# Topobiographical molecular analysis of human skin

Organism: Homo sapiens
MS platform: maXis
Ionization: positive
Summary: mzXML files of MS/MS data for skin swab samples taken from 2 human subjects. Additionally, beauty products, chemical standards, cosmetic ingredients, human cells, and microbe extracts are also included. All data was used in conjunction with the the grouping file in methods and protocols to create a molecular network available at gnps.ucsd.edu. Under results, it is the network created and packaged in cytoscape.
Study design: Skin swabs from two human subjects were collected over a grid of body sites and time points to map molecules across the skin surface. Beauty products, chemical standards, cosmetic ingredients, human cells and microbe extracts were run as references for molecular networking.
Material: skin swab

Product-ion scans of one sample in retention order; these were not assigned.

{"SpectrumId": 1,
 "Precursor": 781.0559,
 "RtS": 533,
 "m_z": [365.133,367.138,366.137,233.173,778.478,337.109,778.655,142.132,277.221,175.130],
 "ab": [100,15,15,12,8,7,7,6,6,6]}

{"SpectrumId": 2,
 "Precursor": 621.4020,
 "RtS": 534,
 "m_z": [618.295,619.443,119.086,415.229,618.488,179.968,273.194,327.250,405.315,603.324],
 "ab": [100,79,76,74,71,65,65,59,59,59]}

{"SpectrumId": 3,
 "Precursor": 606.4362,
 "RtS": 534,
 "m_z": [597.949,598.960,173.151,598.454,115.111,600.425,233.172,337.103,603.453,234.178],
 "ab": [100,67,61,55,43,43,42,35,30,24]}

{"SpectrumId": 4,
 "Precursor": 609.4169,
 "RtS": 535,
 "m_z": [606.969,606.463,607.471,607.418,598.959,233.174,173.149,115.110,601.430,598.457],
 "ab": [100,83,42,38,25,24,19,18,18,17]}

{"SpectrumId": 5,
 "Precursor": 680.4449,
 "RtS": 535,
 "m_z": [365.133,337.102,663.452,383.138,366.137,664.457,439.201,338.103,495.262,327.075],
 "ab": [100,53,33,19,17,16,13,10,10,8]}

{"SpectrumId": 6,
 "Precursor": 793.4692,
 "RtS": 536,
 "m_z": [337.102,338.105,481.273,681.373,313.235,314.237,339.106,477.308,569.261,682.387],
 "ab": [100,34,6,5,4,4,3,3,3,2]}

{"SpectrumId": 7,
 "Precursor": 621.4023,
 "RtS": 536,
 "m_z": [123.080,269.719,601.313,340.243,164.926,177.081,338.108,173.153,305.214,574.965],
 "ab": [100,100,96,93,85,85,85,81,78,78]}

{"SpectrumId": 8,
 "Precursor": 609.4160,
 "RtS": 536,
 "m_z": [606.967,606.462,607.468,173.150,606.409,115.108,597.952,598.451,607.409,337.095],
 "ab": [100,47,32,26,22,20,20,20,19,19]}

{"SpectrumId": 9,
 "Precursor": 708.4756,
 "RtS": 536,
 "m_z": [365.133,366.138,439.201,663.450,383.136,440.204,664.454,495.263,496.266,384.145],
 "ab": [100,37,25,21,13,12,11,9,7,7]}

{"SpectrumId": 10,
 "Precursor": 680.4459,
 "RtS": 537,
 "m_z": [365.134,337.102,663.453,664.457,366.137,383.137,338.103,439.199,495.267,440.204],
 "ab": [100,41,37,21,17,12,10,10,8,7]}

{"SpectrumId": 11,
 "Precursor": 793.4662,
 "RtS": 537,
 "m_z": [337.102,338.106,339.113,560.734,791.567,789.588,131.081,135.115,340.111,545.347],
 "ab": [100,29,9,7,7,6,6,6,6,6]}

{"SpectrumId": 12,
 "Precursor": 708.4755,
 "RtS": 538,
 "m_z": [365.133,366.137,439.202,663.451,664.451,495.257,440.207,383.137,607.391,327.075],
 "ab": [100,31,27,24,19,17,13,11,8,7]}

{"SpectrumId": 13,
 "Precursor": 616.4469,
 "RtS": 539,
 "m_z": [327.251,599.451,473.308,255.194,129.052,345.260,600.454,329.161,455.297,328.252],
 "ab": [100,85,76,50,41,37,34,33,32,27]}

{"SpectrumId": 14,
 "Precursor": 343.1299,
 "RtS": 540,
 "m_z": [163.074,105.031,106.036,164.075,341.257,175.015,135.041,217.049,327.076,207.033],
 "ab": [100,42,11,11,9,7,7,7,7,6]}

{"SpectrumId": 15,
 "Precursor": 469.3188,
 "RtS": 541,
 "m_z": [175.014,315.172,176.015,193.024,467.373,216.926,129.988,181.950,141.115,132.983],
 "ab": [100,14,10,7,5,5,5,5,4,4]}

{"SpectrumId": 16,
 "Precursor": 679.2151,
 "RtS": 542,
 "m_z": [365.134,337.101,663.453,366.137,383.139,338.104,664.455,439.203,367.141,607.391],
 "ab": [100,51,35,24,15,13,10,8,5,4]}

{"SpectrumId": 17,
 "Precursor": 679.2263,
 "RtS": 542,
 "m_z": [365.133,337.101,663.450,366.135,383.138,439.203,338.106,664.452,440.210,496.264],
 "ab": [100,59,34,23,16,14,11,6,5,5]}

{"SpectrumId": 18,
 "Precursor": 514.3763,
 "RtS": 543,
 "m_z": [177.087,175.013,469.333,199.061,178.093,315.172,226.955,363.091,255.119,333.187],
 "ab": [100,64,33,19,14,14,10,10,10,9]}

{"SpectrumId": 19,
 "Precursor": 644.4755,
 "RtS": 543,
 "m_z": [642.472,253.069,337.103,271.082,173.156,231.194,301.216,187.128,338.101,383.200],
 "ab": [100,87,79,65,56,53,53,51,49,49]}

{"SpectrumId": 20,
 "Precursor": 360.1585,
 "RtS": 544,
 "m_z": [163.073,105.032,164.077,106.033,107.965,221.113,273.112,107.038,217.926,277.175],
 "ab": [100,32,11,6,4,3,3,3,3,3]}

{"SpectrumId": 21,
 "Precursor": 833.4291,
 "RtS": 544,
 "m_z": [365.136,366.137,519.375,520.373,367.133,270.716,176.140,249.004,722.137,831.697],
 "ab": [100,13,12,10,9,7,7,6,5,5]}

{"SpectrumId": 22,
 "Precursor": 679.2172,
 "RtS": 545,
 "m_z": [365.133,337.102,366.138,663.444,338.105,664.448,367.142,439.200,495.262,384.141],
 "ab": [100,44,29,9,6,5,4,4,3,3]}

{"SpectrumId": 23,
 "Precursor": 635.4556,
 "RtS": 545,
 "m_z": [337.104,626.973,327.748,298.742,627.471,629.444,211.095,270.214,338.109,117.090],
 "ab": [100,70,46,39,38,38,28,28,28,27]}

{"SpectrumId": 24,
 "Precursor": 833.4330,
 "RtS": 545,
 "m_z": [365.137,366.135,519.365,337.103,831.577,199.123,448.083,207.067,383.334,107.964],
 "ab": [100,22,16,12,10,9,9,8,8,8]}

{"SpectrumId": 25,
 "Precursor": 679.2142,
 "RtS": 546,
 "m_z": [365.133,337.101,366.136,338.105,367.137,663.451,664.458,320.146,495.267,383.134],
 "ab": [100,50,31,19,8,7,4,4,4,3]}

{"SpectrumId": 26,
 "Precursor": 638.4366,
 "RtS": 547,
 "m_z": [635.487,635.985,636.486,173.150,627.474,629.458,337.106,233.170,626.974,627.974],
 "ab": [100,55,36,21,15,10,9,9,9,8]}

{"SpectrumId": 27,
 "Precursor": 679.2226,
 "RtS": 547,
 "m_z": [365.134,337.101,366.137,338.106,663.453,664.451,367.141,383.139,676.588,243.100],
 "ab": [100,53,29,14,8,7,5,4,4,4]}

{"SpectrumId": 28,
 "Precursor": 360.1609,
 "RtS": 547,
 "m_z": [163.074,105.032,164.077,106.034,143.115,165.071,222.116,129.986],
 "ab": [100,35,14,4,3,3,2,2]}

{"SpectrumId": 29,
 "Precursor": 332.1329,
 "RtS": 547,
 "m_z": [149.058,106.035,150.060,105.032,184.885,129.054,107.038,104.975,149.012,197.144],
 "ab": [100,15,13,12,7,5,5,4,4,4]}

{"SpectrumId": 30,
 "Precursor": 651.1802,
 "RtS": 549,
 "m_z": [337.104,338.104,339.100,363.178,322.289,463.708,648.934,649.384,307.117,337.209],
 "ab": [100,23,5,4,4,4,4,4,3,3]}

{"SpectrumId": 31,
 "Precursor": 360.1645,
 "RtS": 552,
 "m_z": [163.074,105.032,164.077,192.941,81.112,107.966,319.113,234.072,123.942,162.903],
 "ab": [100,28,13,4,3,3,3,2,2,2]}

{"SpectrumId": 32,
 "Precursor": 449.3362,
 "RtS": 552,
 "m_z": [365.134,311.286,195.119,407.340,141.112,405.347,431.312,243.940,433.195,138.096],
 "ab": [100,29,25,23,16,15,15,13,13,13]}

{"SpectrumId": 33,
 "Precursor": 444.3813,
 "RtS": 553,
 "m_z": [309.277,310.277,163.131,311.279,427.374,217.190,399.224,165.161,217.081,386.294],
 "ab": [100,31,12,7,5,4,4,4,4,4]}

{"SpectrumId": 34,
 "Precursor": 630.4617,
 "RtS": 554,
 "m_z": [341.265,613.465,255.194,614.466,342.269,215.125,283.261,469.315,111.042,101.059],
 "ab": [100,38,30,28,25,22,14,13,12,10]}

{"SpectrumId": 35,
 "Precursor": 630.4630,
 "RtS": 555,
 "m_z": [341.266,342.272,613.469,215.127,487.327,255.196,614.473,111.044,344.180,129.054],
 "ab": [100,38,36,31,29,26,23,19,15,14]}

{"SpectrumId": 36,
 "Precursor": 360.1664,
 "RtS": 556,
 "m_z": [163.074,105.032,164.077,106.036,107.965,158.960,163.128,259.128,129.979,192.941],
 "ab": [100,43,16,8,4,3,3,2,2,2]}

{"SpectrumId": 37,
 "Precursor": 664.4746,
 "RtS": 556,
 "m_z": [365.137,337.102,115.109,655.988,117.089,252.893,659.070,299.238,316.777,304.968],
 "ab": [100,89,82,79,71,42,42,40,40,39]}

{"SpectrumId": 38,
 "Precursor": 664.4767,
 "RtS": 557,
 "m_z": [365.131,656.497,655.991,656.988,337.103,661.847,115.112,231.190,662.509,117.091],
 "ab": [100,87,60,48,45,44,42,39,39,38]}

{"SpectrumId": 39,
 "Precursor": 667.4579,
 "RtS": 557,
 "m_z": [664.510,665.010,665.512,656.492,115.111,298.743,356.777,656.003,173.151,656.999],
 "ab": [100,81,41,21,21,18,17,15,13,13]}

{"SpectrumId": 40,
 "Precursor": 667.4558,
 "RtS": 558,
 "m_z": [664.507,665.010,665.508,656.488,365.137,658.984,173.150,366.139,231.195,658.477],
 "ab": [100,75,47,29,18,14,13,12,10,10]}

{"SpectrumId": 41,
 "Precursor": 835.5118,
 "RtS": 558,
 "m_z": [709.408,710.418,564.360,309.279,496.292,832.627,492.369,676.993,111.043,135.115],
 "ab": [100,51,49,48,48,48,36,36,35,35]}

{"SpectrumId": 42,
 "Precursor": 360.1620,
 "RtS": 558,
 "m_z": [163.074,105.032,164.076,106.036,163.118,165.077,158.968,107.967,112.074,217.075],
 "ab": [100,24,13,6,3,2,2,2,2,2]}

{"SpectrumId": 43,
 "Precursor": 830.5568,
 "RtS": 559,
 "m_z": [111.043,341.267,365.144,129.054,541.367,101.059,828.619,687.428,813.571,543.270],
 "ab": [100,96,80,63,61,60,59,56,56,48]}

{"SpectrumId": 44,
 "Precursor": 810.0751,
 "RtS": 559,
 "m_z": [173.153,365.130,807.536,117.091,283.261,115.108,808.554,804.840,111.043,467.260],
 "ab": [100,80,75,72,71,54,52,43,38,38]}

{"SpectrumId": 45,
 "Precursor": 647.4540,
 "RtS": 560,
 "m_z": [337.101,338.108,513.264,455.826,267.178,231.203,291.208,337.013,369.786,298.129],
 "ab": [100,15,8,7,7,7,7,7,7,6]}

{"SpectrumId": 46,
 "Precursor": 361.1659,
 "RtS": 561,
 "m_z": [163.074,105.032,164.075,106.036,107.963,165.082,163.008,169.189,192.938,264.934],
 "ab": [100,35,10,7,5,4,3,3,2,2]}

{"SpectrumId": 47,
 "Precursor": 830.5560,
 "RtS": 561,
 "m_z": [341.265,669.412,813.578,814.568,101.059,709.421,129.052,365.140,827.644,687.433],
 "ab": [100,88,88,88,72,72,67,63,56,49]}

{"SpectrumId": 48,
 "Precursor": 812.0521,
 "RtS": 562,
 "m_z": [809.610,810.112,337.101,284.264,283.262,808.968,117.087,231.191,341.262,788.030],
 "ab": [100,73,26,26,22,21,19,18,17,15]}

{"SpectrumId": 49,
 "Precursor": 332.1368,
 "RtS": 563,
 "m_z": [149.058,105.032,150.063,106.033,141.971,148.825,107.964,123.078,128.113,151.062],
 "ab": [100,27,17,5,4,4,4,4,4,4]}

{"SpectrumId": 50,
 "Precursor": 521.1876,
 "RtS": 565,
 "m_z": [365.140,519.385,98.982,177.089,263.163,366.143,454.873,350.931,400.188,285.293],
 "ab": [100,95,69,67,59,49,41,39,39,36]}

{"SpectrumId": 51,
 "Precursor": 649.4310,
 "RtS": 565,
 "m_z": [337.104,338.104,524.335,647.426,162.051,206.107,269.722,336.020,647.417,647.447],
 "ab": [100,15,6,5,5,4,4,4,4,4]}

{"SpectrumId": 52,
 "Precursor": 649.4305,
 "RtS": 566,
 "m_z": [337.102,338.105,339.107,365.127,243.941,563.996,359.263,630.622,213.110,257.926],
 "ab": [100,33,5,4,4,4,4,3,3,3]}

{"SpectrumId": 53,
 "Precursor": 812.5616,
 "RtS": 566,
 "m_z": [810.116,809.613,810.620,283.258,809.689,117.089,173.150,808.681,284.263,369.258],
 "ab": [100,53,51,21,21,18,18,17,15,14]}

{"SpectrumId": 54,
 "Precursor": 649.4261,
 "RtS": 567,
 "m_z": [337.102,338.108,341.256,345.907,485.292,297.164,338.858,424.321,647.478,107.960],
 "ab": [100,18,6,4,4,4,4,4,4,4]}

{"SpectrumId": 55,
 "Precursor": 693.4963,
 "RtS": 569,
 "m_z": [173.154,115.109,365.130,691.512,309.271,685.511,337.122,685.017,381.114,691.856],
 "ab": [100,98,94,94,86,78,73,71,67,53]}

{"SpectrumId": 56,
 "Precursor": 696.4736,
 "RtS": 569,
 "m_z": [694.034,693.534,173.151,694.531,117.087,337.101,231.198,685.525,123.085,91.128],
 "ab": [100,42,36,29,20,18,15,15,14,11]}

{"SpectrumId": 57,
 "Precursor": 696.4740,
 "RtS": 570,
 "m_z": [694.029,693.533,694.532,115.109,231.196,173.155,694.859,223.880,694.361,365.950],
 "ab": [100,65,36,18,12,9,9,8,8,8]}

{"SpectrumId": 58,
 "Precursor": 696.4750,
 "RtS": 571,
 "m_z": [694.033,693.527,694.531,685.015,115.110,173.151,685.517,117.089,693.869,694.200],
 "ab": [100,97,60,18,17,17,11,10,9,8]}

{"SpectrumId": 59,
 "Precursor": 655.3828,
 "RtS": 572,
 "m_z": [338.105,309.277,337.106,200.985,283.256,301.219,377.182,438.264,178.090,117.087],
 "ab": [100,50,46,21,21,21,21,21,20,19]}

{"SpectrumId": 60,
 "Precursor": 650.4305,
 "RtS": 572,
 "m_z": [337.103,338.104,311.290,177.088,312.293,512.406,234.827,261.110,511.392,633.426],
 "ab": [100,23,18,17,5,4,4,3,3,3]}

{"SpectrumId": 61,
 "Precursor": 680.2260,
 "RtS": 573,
 "m_z": [365.134,337.103,366.137,338.105,367.137,678.147,173.161,339.107,551.315,607.393],
 "ab": [100,60,19,12,3,2,2,1,1,1]}

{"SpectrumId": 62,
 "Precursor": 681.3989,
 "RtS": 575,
 "m_z": [365.134,337.102,366.138,338.107,173.148,367.139,231.200,117.085,174.152,383.135],
 "ab": [100,53,26,10,4,3,3,2,2,2]}

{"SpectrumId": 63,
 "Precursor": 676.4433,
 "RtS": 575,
 "m_z": [365.135,337.103,366.137,337.309,177.089,338.104,674.506,377.205,367.148,105.032],
 "ab": [100,58,24,16,13,13,6,5,5,4]}

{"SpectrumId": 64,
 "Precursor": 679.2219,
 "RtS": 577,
 "m_z": [365.133,337.102,366.137,338.103,173.150,177.092,339.111,327.078,233.172,291.211],
 "ab": [100,57,31,12,6,4,4,3,3,3]}

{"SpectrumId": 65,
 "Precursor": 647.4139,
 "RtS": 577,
 "m_z": [337.101,338.104,644.503,645.467,343.169,472.868,186.128,634.443,164.079,355.123],
 "ab": [100,21,11,9,8,7,7,7,6,6]}

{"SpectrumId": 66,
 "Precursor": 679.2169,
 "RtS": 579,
 "m_z": [365.134,337.102,366.138,338.104,367.139,439.199,548.416,360.750,299.235,540.400],
 "ab": [100,42,22,13,7,3,2,2,2,2]}

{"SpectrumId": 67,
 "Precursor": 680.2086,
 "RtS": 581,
 "m_z": [365.134,337.103,366.138,338.107,339.107,367.141,439.208,173.154,272.197,663.457],
 "ab": [100,57,33,13,7,4,3,3,3,2]}

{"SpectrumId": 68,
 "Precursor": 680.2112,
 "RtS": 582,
 "m_z": [365.133,337.103,366.137,338.105,367.141,243.101,173.155,337.207,663.468,364.905],
 "ab": [100,48,27,11,2,2,2,1,1,1]}

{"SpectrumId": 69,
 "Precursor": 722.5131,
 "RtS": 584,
 "m_z": [283.261,381.110,720.632,214.159,337.105,714.040,714.530,173.152,365.126,323.246],
 "ab": [100,80,61,47,39,36,36,35,30,29]}

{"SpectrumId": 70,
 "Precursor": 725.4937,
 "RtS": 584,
 "m_z": [722.547,723.052,337.101,722.322,723.554,714.043,173.150,233.172,685.436,722.626],
 "ab": [100,72,43,43,41,28,24,19,19,18]}

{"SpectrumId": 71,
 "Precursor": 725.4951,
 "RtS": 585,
 "m_z": [722.550,723.052,723.557,337.102,722.330,173.152,338.105,115.110,117.087,679.007],
 "ab": [100,96,44,28,28,19,15,15,14,13]}

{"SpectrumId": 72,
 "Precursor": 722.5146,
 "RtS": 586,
 "m_z": [283.262,231.188,714.041,117.091,717.020,173.150,365.130,720.213,115.110,405.311],
 "ab": [100,89,72,68,64,61,58,53,51,44]}

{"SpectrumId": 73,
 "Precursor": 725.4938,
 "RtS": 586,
 "m_z": [723.046,722.551,723.555,337.106,173.154,722.324,115.109,338.110,714.044,365.135],
 "ab": [100,93,52,35,22,16,14,14,14,14]}

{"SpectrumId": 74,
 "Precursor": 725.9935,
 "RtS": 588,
 "m_z": [723.049,722.551,723.551,724.062,337.103,231.194,173.149,381.104,365.140,722.302],
 "ab": [100,55,47,35,32,18,17,15,13,10]}

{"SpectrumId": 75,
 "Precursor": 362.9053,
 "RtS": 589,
 "m_z": [163.073,105.033,164.076,158.961,106.035,243.096,107.964,226.951,321.102,129.049],
 "ab": [100,59,37,33,17,16,15,14,11,9]}

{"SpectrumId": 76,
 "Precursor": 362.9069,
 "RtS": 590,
 "m_z": [163.071,105.031,164.077,158.960,226.951,243.094,244.100,151.089,361.128,346.310],
 "ab": [100,53,42,33,24,19,11,10,10,9]}

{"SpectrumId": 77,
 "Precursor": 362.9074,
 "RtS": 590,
 "m_z": [163.073,105.033,164.078,158.963,226.947,243.097,165.077,199.131,278.066,168.985],
 "ab": [100,30,25,14,14,6,6,5,5,4]}

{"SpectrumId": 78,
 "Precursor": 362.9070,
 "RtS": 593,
 "m_z": [163.073,105.032,164.077,226.945,158.971,191.180,325.868,232.078,344.049,243.105],
 "ab": [100,83,59,18,15,13,13,12,12,10]}

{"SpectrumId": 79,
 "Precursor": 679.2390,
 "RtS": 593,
 "m_z": [365.133,337.103,366.139,338.106,367.141,339.109,328.897,283.262,454.868,272.702],
 "ab": [100,55,24,10,7,4,3,3,3,2]}

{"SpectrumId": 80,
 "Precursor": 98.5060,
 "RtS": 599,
 "m_z": [89.503,90.008,91.504,90.506],
 "ab": [100,27,22,17]}
